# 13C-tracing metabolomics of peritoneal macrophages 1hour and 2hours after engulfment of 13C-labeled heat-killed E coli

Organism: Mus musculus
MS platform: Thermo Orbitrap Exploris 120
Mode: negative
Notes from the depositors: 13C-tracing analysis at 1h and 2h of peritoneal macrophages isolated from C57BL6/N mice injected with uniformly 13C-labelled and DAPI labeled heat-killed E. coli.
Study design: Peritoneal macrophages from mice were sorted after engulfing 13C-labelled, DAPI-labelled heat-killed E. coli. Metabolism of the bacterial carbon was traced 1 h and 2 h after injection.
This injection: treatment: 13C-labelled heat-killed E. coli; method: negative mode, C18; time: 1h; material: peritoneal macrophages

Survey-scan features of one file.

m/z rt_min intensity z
112.937 0.53 3.9e5 -
504.034 0.53 3.6e5 -
69.014 0.53 3.3e5 -
111.009 0.53 3.3e5 -
402.995 0.53 3.2e5 -
164.510 0.53 3.2e5 -
338.989 0.53 3.1e5 -
503.537 0.53 2.6e5 -
625.114 0.53 2.1e5 -
72.770 0.53 2.1e5 -
645.089 0.53 2.1e5 -
662.075 0.53 1.8e5 -
168.006 0.53 1.8e5 -
93.021 0.53 1.8e5 -
86.025 0.53 1.8e5 -
668.055 0.53 1.7e5 2
82.258 0.53 1.7e5 -
204.051 0.53 1.5e5 -
158.893 0.53 1.5e5 -
335.048 0.53 1.3e5 -
121.030 0.53 1.2e5 -
337.021 0.53 1.2e5 -
112.999 0.53 1.2e5 -
272.033 0.53 1.2e5 -
73.022 0.53 1.0e5 -
73.230 0.53 1.0e5 -
311.019 0.53 8.8e4 -
158.939 0.53 5.4e5 -
233.078 0.53 4.9e5 -
330.028 0.53 3.0e5 -
721.069 0.53 2.6e5 -
606.075 0.53 2.5e5 -
356.993 0.53 2.5e5 -
675.040 0.53 2.3e5 -
159.114 0.53 1.6e5 -
505.989 0.53 1.6e5 -
340.021 0.53 1.3e5 -
273.067 0.53 1.2e5 -
161.894 0.53 1.1e5 -
207.015 0.53 9.5e4 -
605.143 0.54 5.3e5 1
643.088 0.54 3.9e5 -
354.994 0.54 2.8e5 -
305.069 0.54 2.6e5 -
389.014 0.54 2.2e5 -
156.895 0.54 1.9e5 -
228.991 0.54 1.6e5 -
681.034 0.54 1.5e5 -
115.004 0.54 1.3e5 -
302.534 0.54 1.2e5 -
674.032 0.54 2.4e5 -
442.017 0.54 2.3e5 -
157.022 0.54 1.6e5 -
217.003 0.54 1.3e5 -
719.098 0.55 4.9e5 -
757.045 0.55 3.3e5 -
448.989 0.55 3.2e5 -
378.019 0.55 3.1e5 -
775.017 0.55 2.0e5 1
117.929 0.55 1.3e5 -
98.025 0.55 9.8e4 -
259.022 0.55 6.3e5 -
558.064 0.55 2.8e5 -
411.042 0.55 2.8e5 -
737.071 0.55 1.9e5 -
178.973 0.55 1.1e5 -
546.966 0.56 1.7e5 -
855.022 0.56 1.6e5 -
509.019 0.56 1.3e5 -
112.015 0.56 8.6e4 -
772.009 0.56 6.3e4 -
622.961 0.56 6.1e5 1
640.934 0.56 5.6e5 1
720.938 0.56 3.8e5 -
441.972 0.56 3.3e5 -
509.007 0.56 2.4e5 -
606.984 0.56 2.0e5 -
178.884 0.56 2.0e5 -
356.999 0.56 1.6e5 -
738.910 0.56 9.6e4 -
565.937 0.56 8.6e4 -
624.801 0.56 6.1e5 -
168.991 0.56 5.4e5 -
488.986 0.56 4.0e5 -
289.068 0.56 2.9e5 -
412.870 0.56 2.3e5 -
442.980 0.56 2.3e5 -
459.066 0.56 2.1e5 -
204.051 0.56 1.9e5 -
147.030 0.56 1.6e5 -
282.963 0.56 1.3e5 -
166.975 0.56 1.3e5 -
564.939 0.56 1.2e5 -
561.931 0.56 1.1e5 -
364.945 0.56 1.0e5 -
266.968 0.57 4.0e5 -
174.829 0.57 3.9e5 -
426.022 0.57 3.6e5 -
510.859 0.57 2.6e5 -
99.926 0.57 2.6e5 -
190.036 0.57 2.1e5 -
174.827 0.57 1.9e5 -
98.967 0.57 1.8e5 -
198.893 0.57 1.8e5 -
637.926 0.57 1.2e5 -
186.965 0.57 1.0e5 -
447.066 0.57 1.0e5 -
180.900 0.57 9.7e4 -
512.823 0.57 8.2e4 -
487.037 0.57 7.9e4 -
537.953 0.57 7.2e4 -
776.858 0.57 6.9e4 -
428.847 0.57 5.1e5 -
330.870 0.57 3.2e5 -
488.877 0.57 3.1e5 -
88.988 0.57 3.1e5 -
237.989 0.57 3.0e5 -
229.012 0.57 2.6e5 -
294.928 0.57 2.4e5 -
268.870 0.57 2.3e5 -
466.962 0.57 1.1e5 -
71.014 0.57 1.1e5 -
324.094 0.58 2.9e5 -
208.867 0.58 2.1e5 -
161.022 0.58 1.5e5 -
66.010 0.58 1.4e5 -
270.867 0.58 1.2e5 -
96.020 0.58 9.2e4 -
88.040 0.58 8.4e4 -
206.870 0.58 3.6e5 -
80.002 0.58 1.4e5 -
245.043 0.58 1.3e5 -
129.019 0.58 1.3e5 -
145.051 0.58 1.3e5 -
73.029 0.58 6.0e4 -
379.972 0.59 5.8e5 -
160.842 0.59 5.1e5 -
323.029 0.59 4.6e5 -
179.892 0.59 4.2e5 -
178.884 0.59 3.5e5 -
254.913 0.59 3.3e5 -
215.869 0.59 2.8e5 -
80.975 0.59 2.7e5 -
322.045 0.59 2.3e5 -
218.035 0.59 1.9e5 -
172.843 0.59 1.8e5 -
165.040 0.59 1.6e5 -
80.963 0.59 1.2e5 -
252.893 0.59 1.2e5 -
146.867 0.59 1.1e5 -
217.866 0.59 1.1e5 -
124.991 0.59 9.8e4 -
362.051 0.59 4.4e5 -
188.866 0.59 4.0e5 -
137.892 0.59 3.7e5 -
287.052 0.59 2.8e5 -
300.039 0.59 2.4e5 -
68.996 0.59 2.2e5 -
138.890 0.59 1.7e5 -
136.918 0.60 6.2e5 -
351.012 0.60 3.6e5 -
368.985 0.60 3.4e5 -
369.983 0.60 4.5e5 -
171.028 0.60 6.2e5 -
340.916 0.60 5.9e5 -
242.918 0.60 5.4e5 -
258.931 0.60 4.9e5 -
398.893 0.60 4.9e5 -
326.901 0.60 4.8e5 -
396.896 0.60 4.8e5 -
181.966 0.60 4.6e5 -
464.883 0.60 4.0e5 -
480.896 0.60 3.8e5 -
310.906 0.60 3.6e5 -
244.916 0.60 3.5e5 -
384.877 0.60 3.2e5 -
466.881 0.60 3.1e5 -
312.903 0.60 2.8e5 -
101.024 0.60 2.6e5 -
480.878 0.60 2.5e5 -
260.910 0.60 2.4e5 -
546.886 0.60 2.2e5 -
87.009 0.60 2.1e5 -
75.009 0.60 2.1e5 -
328.898 0.60 1.4e5 -
232.944 0.60 1.1e5 -
570.931 0.61 6.3e5 -
252.947 0.61 5.7e5 -
504.940 0.61 5.2e5 -
408.922 0.61 5.0e5 -
184.960 0.61 4.6e5 -
572.928 0.61 4.5e5 -
422.920 0.61 4.3e5 -
562.899 0.61 4.0e5 -
392.909 0.61 3.9e5 -
586.943 0.61 3.8e5 -
474.912 0.61 3.8e5 -
408.904 0.61 3.6e5 -
478.899 0.61 3.5e5 -
560.902 0.61 3.2e5 -
668.947 0.61 3.1e5 -
548.884 0.61 2.9e5 -
490.907 0.61 2.6e5 -
254.944 0.61 2.5e5 -
642.905 0.61 2.4e5 -
736.933 0.61 2.3e5 -
342.913 0.61 2.2e5 -
394.906 0.61 2.2e5 -
558.912 0.61 2.2e5 -
186.957 0.61 1.7e5 -
170.944 0.61 1.2e5 -
410.901 0.61 1.1e5 -
74.025 0.61 1.1e5 -
68.014 0.61 9.7e4 -
246.960 0.61 5.6e5 -
490.925 0.61 4.6e5 -
336.948 0.61 4.4e5 -
254.926 0.61 3.8e5 -
654.931 0.61 3.5e5 -
200.973 0.61 3.5e5 -
237.091 0.61 3.3e5 -
320.935 0.61 2.9e5 -
484.941 0.61 2.8e5 -
676.895 0.61 2.8e5 -
402.938 0.61 2.7e5 -
336.930 0.61 2.5e5 -
566.944 0.61 2.5e5 -
572.910 0.61 2.3e5 -
690.911 0.61 2.0e5 -
840.902 0.61 2.0e5 -
500.936 0.61 1.9e5 -
476.909 0.61 1.9e5 -
186.939 0.61 1.8e5 -
640.915 0.61 1.6e5 -
734.854 0.61 1.4e5 -
802.924 0.61 1.4e5 -
652.934 0.62 5.2e5 -
514.952 0.62 4.7e5 -
215.033 0.62 4.3e5 -
179.056 0.62 4.1e5 -
734.937 0.62 3.5e5 -
200.955 0.62 3.2e5 -
610.950 0.62 3.1e5 -
840.984 0.62 3.0e5 1
638.918 0.62 2.9e5 -
744.966 0.62 2.6e5 -
418.933 0.62 2.6e5 -
648.947 0.62 2.4e5 -
586.926 0.62 2.4e5 -
446.943 0.62 2.3e5 -
720.922 0.62 2.3e5 -
664.960 0.62 1.9e5 -
722.918 0.62 1.7e5 -
744.882 0.62 1.5e5 -
922.904 0.62 1.4e5 -
626.962 0.62 1.2e5 -
668.909 0.62 1.2e5 -
750.950 0.62 1.2e5 -
530.944 0.62 1.2e5 -
432.928 0.62 8.1e4 -
568.940 0.62 7.5e4 -
346.056 0.62 5.5e5 -
797.042 0.62 5.0e5 1
772.997 0.62 4.1e5 1
700.940 0.62 3.7e5 -
666.950 0.62 3.5e5 -
714.956 0.62 3.2e5 -
748.952 0.62 3.2e5 -
277.995 0.62 2.9e5 -
772.914 0.62 2.3e5 -
796.959 0.62 2.2e5 -
816.940 0.62 2.1e5 -
402.974 0.62 1.7e5 -
70.338 0.62 1.6e5 -
878.961 0.62 1.6e5 -
898.943 0.62 1.4e5 -
818.937 0.62 1.4e5 -
678.957 0.62 1.3e5 -
284.916 0.62 7.4e4 -
758.981 0.63 4.8e5 1
120.032 0.63 4.3e5 -
610.970 0.63 3.7e5 -
528.947 0.63 3.4e5 -
731.013 0.63 3.3e5 -
378.956 0.63 2.8e5 -
624.965 0.63 2.6e5 -
706.968 0.63 2.4e5 -
855.000 0.63 2.1e5 -
68.780 0.63 1.9e5 -
298.932 0.63 1.8e5 -
462.956 0.63 1.7e5 -
850.929 0.63 1.7e5 -
514.931 0.63 1.6e5 -
774.955 0.63 1.4e5 -
71.014 0.63 1.4e5 -
296.953 0.63 1.3e5 -
525.006 0.63 1.2e5 -
662.880 0.63 1.2e5 -
826.885 0.63 1.2e5 -
670.906 0.63 1.1e5 -
854.918 0.63 1.1e5 -
380.953 0.63 1.1e5 -
497.002 0.63 9.1e4 -
486.937 0.63 9.0e4 -
903.006 0.63 8.7e4 -
374.006 0.63 7.8e4 -
320.997 0.63 6.0e5 -
164.957 0.63 5.9e5 -
620.978 0.63 4.0e5 -
596.955 0.63 3.8e5 -
716.997 0.63 3.7e5 -
306.981 0.63 3.5e5 -
460.959 0.63 3.2e5 -
782.943 0.63 3.0e5 -
688.011 0.63 2.5e5 -
799.000 0.63 1.7e5 -
768.927 0.63 1.6e5 -
830.956 0.63 1.6e5 -
692.973 0.63 1.5e5 -
694.950 0.63 1.4e5 -
544.959 0.63 1.4e5 -
922.987 0.63 1.2e5 -
516.928 0.63 1.1e5 -
332.996 0.63 9.6e4 -
612.946 0.63 9.1e4 -
760.940 0.63 8.4e4 -
181.009 0.64 4.5e5 -
542.962 0.64 3.5e5 -
865.029 0.64 2.5e5 -
879.045 0.64 2.2e5 -
142.975 0.64 2.2e5 -
692.952 0.64 2.2e5 -
364.940 0.64 2.0e5 -
864.946 0.64 1.7e5 -
380.935 0.64 1.4e5 -
225.024 0.64 1.3e5 -
678.937 0.64 1.2e5 -
347.011 0.64 8.6e4 -
320.971 0.65 2.1e5 -
947.031 0.65 1.3e5 -
746.959 0.65 1.0e5 -
606.916 0.65 9.7e4 -
390.955 0.65 6.3e4 -
306.956 0.65 1.6e5 -
836.914 0.65 9.4e4 -
472.958 0.65 7.4e4 -
511.017 0.65 7.0e4 -
650.944 0.65 6.4e4 -
103.040 0.66 6.0e5 -
271.080 0.66 3.2e5 -
187.098 0.66 2.6e5 -
198.075 0.66 1.7e5 -
129.056 0.66 1.6e5 -
470.962 0.66 1.4e5 -
143.071 0.66 9.2e4 -
374.943 0.66 7.8e4 -
454.930 0.66 1.4e5 -
121.030 0.66 1.1e5 -
442.956 0.66 1.1e5 -
590.906 0.66 1.1e5 -
568.940 0.66 7.8e4 -
942.962 0.66 7.4e4 -
686.924 0.67 2.2e5 -
388.959 0.67 1.7e5 -
522.918 0.67 1.6e5 -
468.946 0.67 1.5e5 -
672.908 0.67 9.9e4 -
112.015 0.67 9.9e4 -
440.914 0.67 8.4e4 -
99.009 0.67 7.7e4 -
308.952 0.67 5.3e4 -
769.010 0.67 4.5e5 1
538.975 0.67 4.0e5 -
129.006 0.67 2.8e5 -
210.008 0.67 2.5e5 -
821.003 0.67 1.8e5 -
292.966 0.67 1.3e5 -
428.977 0.67 1.1e5 -
903.005 0.67 9.3e4 -
115.076 0.67 8.1e4 -
524.995 0.67 7.4e4 -
828.965 0.67 7.0e4 -
551.018 0.67 7.0e4 -
717.977 0.67 6.5e4 -
615.953 0.67 6.4e4 -
390.983 0.67 6.3e4 -
593.020 0.67 6.1e4 -
147.019 0.67 6.0e4 -
524.005 0.68 3.9e5 -
792.972 0.68 2.8e5 -
360.990 0.68 1.5e5 -
933.016 0.68 1.1e5 -
67.223 0.68 7.9e4 -
332.996 0.68 7.0e4 -
866.033 0.68 6.7e4 -
661.008 0.68 5.6e4 -
672.992 0.68 5.9e5 1
509.022 0.68 5.6e5 1
739.000 0.68 3.2e5 -
702.982 0.68 2.0e5 -
